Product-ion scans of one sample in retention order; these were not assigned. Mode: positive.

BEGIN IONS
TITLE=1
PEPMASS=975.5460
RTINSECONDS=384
184.0725 9
335.2583 92
336.2610 19
359.2585 100
360.2622 26
361.2654 5
476.2782 15
477.2825 5
500.2758 22
501.2800 8
END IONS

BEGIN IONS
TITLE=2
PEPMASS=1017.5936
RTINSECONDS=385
184.0734 100
185.0764 6
518.3243 62
519.3271 19
520.3293 3
522.2581 2
542.3232 4
END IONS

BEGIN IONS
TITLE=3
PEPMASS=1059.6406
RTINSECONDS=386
184.0733 100
185.0760 6
505.2322 2
518.3239 32
519.3282 9
542.3241 34
543.3273 10
564.3054 6
1059.6389 14
END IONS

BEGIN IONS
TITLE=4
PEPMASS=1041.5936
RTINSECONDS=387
184.0733 100
185.0764 7
505.2327 6
524.3143 2
540.3040 3
542.3237 60
543.3281 19
544.3295 4
564.3062 15
565.3104 4
END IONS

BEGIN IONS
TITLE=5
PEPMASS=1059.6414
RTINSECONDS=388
184.0735 100
457.2328 23
505.2316 26
516.3049 65
517.3104 17
518.3226 31
542.3226 29
564.3047 64
565.3083 20
1057.6238 14
END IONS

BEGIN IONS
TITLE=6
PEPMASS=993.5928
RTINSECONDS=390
184.0735 100
185.0771 7
359.2587 2
476.3125 2
494.3242 63
495.3274 19
496.3296 5
516.3049 3
518.3244 19
519.3278 6
END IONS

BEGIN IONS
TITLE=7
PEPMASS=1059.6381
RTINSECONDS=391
104.1077 18
184.0733 55
516.3061 15
518.3236 62
519.3284 19
540.3052 10
542.3241 100
543.3274 26
564.3057 23
1059.6400 17
END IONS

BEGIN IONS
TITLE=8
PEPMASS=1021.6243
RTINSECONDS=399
184.0733 100
185.0767 5
337.2734 18
338.2779 4
478.2937 3
542.3247 4
544.3400 65
545.3431 21
546.3459 4
END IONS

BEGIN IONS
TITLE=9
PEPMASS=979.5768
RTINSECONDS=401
203.1792 3
337.2737 90
338.2773 20
361.2735 100
362.2767 27
363.2792 3
478.2930 13
479.2968 4
502.2926 19
503.2961 6
END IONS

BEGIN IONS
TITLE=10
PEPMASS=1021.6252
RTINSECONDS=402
184.0735 100
185.0768 6
502.3298 3
520.3403 80
521.3436 23
522.3455 4
END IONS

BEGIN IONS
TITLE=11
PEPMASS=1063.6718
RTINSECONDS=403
184.0736 100
185.0767 6
520.3407 39
521.3438 11
544.3403 38
545.3435 12
546.3458 2
1063.6731 19
END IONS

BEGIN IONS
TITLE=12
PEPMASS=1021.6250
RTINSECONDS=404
184.0735 100
185.0763 5
480.3462 7
520.3403 34
521.3428 10
542.3224 2
544.3408 44
545.3427 14
END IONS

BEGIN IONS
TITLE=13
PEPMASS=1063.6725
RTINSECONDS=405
184.0734 100
185.0763 6
520.3398 31
521.3432 9
542.3234 3
544.3399 31
545.3435 10
546.3463 2
566.3220 3
1063.6722 12
END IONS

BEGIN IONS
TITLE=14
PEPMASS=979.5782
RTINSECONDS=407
184.0737 46
337.2731 100
338.2756 25
361.2740 82
362.2777 20
478.2938 36
479.2976 12
502.2923 57
503.2964 18
508.3402 21
END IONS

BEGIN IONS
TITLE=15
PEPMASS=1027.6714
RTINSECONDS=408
104.1075 7
184.0731 100
185.0759 7
508.3402 49
509.3426 13
520.3398 71
521.3433 23
522.3452 7
542.3199 3
1027.6711 20
END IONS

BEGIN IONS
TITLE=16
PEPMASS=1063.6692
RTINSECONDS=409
104.1076 17
184.0733 69
483.2481 8
520.3397 100
521.3427 28
542.3218 20
543.3250 6
544.3397 95
545.3428 30
1063.6719 28
END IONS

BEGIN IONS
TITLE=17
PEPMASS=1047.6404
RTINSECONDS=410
104.1076 5
184.0733 52
185.0763 3
387.2889 5
502.3294 4
518.3242 2
520.3400 100
521.3433 30
522.3436 6
544.3395 3
END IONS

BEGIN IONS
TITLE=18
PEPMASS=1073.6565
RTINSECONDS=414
184.0732 100
185.0771 7
544.3397 5
546.3547 8
547.3583 3
568.3366 3
570.3553 52
571.3582 19
572.3566 5
END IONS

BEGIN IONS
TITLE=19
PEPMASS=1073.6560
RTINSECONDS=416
184.0733 100
185.0761 7
509.2633 6
528.3470 2
546.3553 66
547.3589 24
548.3631 4
568.3379 18
569.3401 6
570.3552 5
END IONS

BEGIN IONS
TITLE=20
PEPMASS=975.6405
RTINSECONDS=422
104.1074 7
184.0732 20
339.2890 4
478.3285 5
496.3398 100
497.3438 27
498.3458 5
522.3549 2
END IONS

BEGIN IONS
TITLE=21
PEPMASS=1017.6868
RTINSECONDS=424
104.1077 6
184.0732 100
185.0760 6
496.3404 70
497.3431 19
498.3445 3
522.3558 61
523.3589 17
544.3367 6
1017.6861 21
END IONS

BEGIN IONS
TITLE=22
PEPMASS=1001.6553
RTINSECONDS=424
184.0735 100
185.0766 5
504.3431 2
522.3557 77
523.3585 23
524.3644 4
END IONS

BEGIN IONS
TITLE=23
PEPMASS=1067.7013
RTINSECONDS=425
184.0732 76
485.2641 33
522.3555 29
523.3591 9
544.3375 100
545.3405 29
546.3536 26
547.3570 8
1065.6853 19
1067.7002 14
END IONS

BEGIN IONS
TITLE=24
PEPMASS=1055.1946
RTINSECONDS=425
184.0732 100
185.0764 7
485.2632 11
522.3555 69
523.3591 20
524.3613 4
536.3358 10
544.3373 35
545.3401 10
1043.7018 7
END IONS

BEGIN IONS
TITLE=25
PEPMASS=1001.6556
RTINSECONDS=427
184.0735 100
185.0773 6
482.3602 4
504.3441 2
520.3387 3
522.3558 77
523.3590 23
524.3622 3
END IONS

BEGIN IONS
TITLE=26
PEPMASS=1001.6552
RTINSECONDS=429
104.1075 6
184.0736 95
185.0750 5
389.3051 4
482.3615 13
504.3453 5
520.3396 6
522.3549 100
523.3579 28
544.3344 5
END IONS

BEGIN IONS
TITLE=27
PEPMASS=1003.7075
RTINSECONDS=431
104.1077 19
184.0733 27
480.3454 33
481.3490 9
482.3606 96
483.3641 27
522.3558 100
523.3588 29
1001.6926 8
1003.7073 18
END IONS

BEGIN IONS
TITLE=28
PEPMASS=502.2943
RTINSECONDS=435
146.9819 10
361.2739 7
361.3207 7
363.2898 6
365.3053 7
443.2537 100
444.2572 23
445.2655 9
499.3904 9
500.3917 5
END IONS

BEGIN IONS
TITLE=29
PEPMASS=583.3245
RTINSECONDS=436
95.0870 4
98.9850 13
155.0102 100
184.0729 37
267.2690 11
317.0627 7
341.3054 39
342.3083 7
421.2717 6
429.3208 4
END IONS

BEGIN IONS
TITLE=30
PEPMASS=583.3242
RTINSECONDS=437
98.9851 20
155.0106 100
184.0734 59
185.0768 5
267.2681 9
317.0644 6
341.3054 33
342.3073 8
530.3239 5
580.3589 5
END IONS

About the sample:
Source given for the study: food metagenome
Acquired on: maXis
Run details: material: beef; extract: ethanol; method: C18 reversed-phase UHPLC, maXis Impact, positive mode
Title: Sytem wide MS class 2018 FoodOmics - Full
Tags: GFOP, MS course project, food, beverage, tomato, tea
